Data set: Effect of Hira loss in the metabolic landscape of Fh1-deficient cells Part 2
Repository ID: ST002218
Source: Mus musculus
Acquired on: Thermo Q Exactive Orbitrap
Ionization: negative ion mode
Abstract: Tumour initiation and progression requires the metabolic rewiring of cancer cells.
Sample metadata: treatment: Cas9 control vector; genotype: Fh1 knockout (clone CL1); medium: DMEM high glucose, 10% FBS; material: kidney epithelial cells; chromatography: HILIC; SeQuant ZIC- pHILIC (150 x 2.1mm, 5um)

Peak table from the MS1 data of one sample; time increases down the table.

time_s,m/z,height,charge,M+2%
787,608.838,1.4e5,-,-
787,745.904,7.8e4,-,-
788,73.029,6.2e5,1,-
788,349.055,2.1e5,1,-
788,205.035,8.5e4,-,-
788,843.880,8.2e4,-,-
789,447.032,8.6e4,-,-
790,434.865,1.4e5,-,-
790,166.975,9.3e4,-,-
790,643.118,8.9e4,-,-
792,532.843,1.5e5,-,-
792,219.164,1.2e5,-,-
792,205.160,1.2e5,-,-
792,96.966,1.1e5,-,-
792,124.122,1.1e5,-,-
792,119.071,8.6e4,-,-
793,194.928,1.8e5,-,-
793,127.077,1.7e5,-,-
793,169.066,9.2e4,-,-
793,149.044,8.2e4,-,-
794,402.011,6.3e5,1,-
794,499.988,9.0e4,-,-
795,380.940,2.0e5,-,-
795,338.067,1.7e5,-,-
795,213.186,1.3e5,-,-
797,84.009,6.9e5,-,-
798,138.020,7.3e5,-,-
798,85.030,4.4e5,-,-
798,289.068,2.3e5,-,-
798,387.046,1.0e5,-,-
798,649.914,8.6e4,-,-
798,387.035,8.0e4,-,-
799,334.001,6.9e5,1,-
799,218.013,4.7e5,-,-
799,370.979,4.2e5,-,-
799,355.983,3.7e5,-,-
799,333.991,2.3e5,-,-
799,453.960,2.2e5,-,-
799,431.977,2.1e5,-,-
799,258.006,1.5e5,-,-
